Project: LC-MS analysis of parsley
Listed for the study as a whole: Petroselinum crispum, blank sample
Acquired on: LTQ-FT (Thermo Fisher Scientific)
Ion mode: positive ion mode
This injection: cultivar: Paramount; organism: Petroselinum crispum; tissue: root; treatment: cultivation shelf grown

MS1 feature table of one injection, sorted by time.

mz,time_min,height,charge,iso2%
368.5845,9.92,5.9e4,-,-
511.9370,9.92,4.4e4,-,-
630.9350,9.92,4.3e4,-,-
459.9641,9.92,4.2e4,-,-
510.9401,9.92,4.0e4,-,-
355.9797,9.92,3.8e4,-,-
267.0196,9.92,3.5e4,-,-
749.4233,9.92,3.2e4,-,-
468.9133,9.92,3.2e4,-,-
563.2467,9.92,3.2e4,-,-
555.8997,9.92,2.8e4,-,-
614.3371,9.95,7.2e4,-,-
552.9038,9.95,7.1e4,-,-
681.9090,9.95,6.7e4,-,-
351.0008,9.95,5.5e4,-,-
643.8786,9.95,5.1e4,-,-
690.2180,9.95,5.0e4,-,-
151.0352,9.95,4.8e4,-,-
611.9515,9.95,4.8e4,-,-
427.9497,9.95,4.7e4,-,-
654.9139,9.95,4.1e4,-,-
220.9809,9.95,3.8e4,-,-
496.9085,9.95,3.7e4,-,-
425.3093,9.95,3.6e4,-,-
481.4446,9.95,3.0e4,-,-
1348.9163,9.99,8.5e4,-,-
751.7731,9.99,8.1e4,-,-
1343.8783,9.99,8.0e4,-,-
1353.9994,9.99,7.6e4,-,-
451.9495,9.99,7.1e4,-,-
509.9396,9.99,7.0e4,-,-
595.9245,9.99,6.8e4,-,-
652.9139,9.99,5.8e4,-,-
642.8777,9.99,5.2e4,-,-
425.3037,9.99,5.1e4,-,-
747.8655,9.99,4.3e4,-,-
567.2618,9.99,4.2e4,-,-
517.2210,9.99,4.0e4,-,-
559.0144,9.99,3.8e4,-,-
748.5633,9.99,3.0e4,-,-
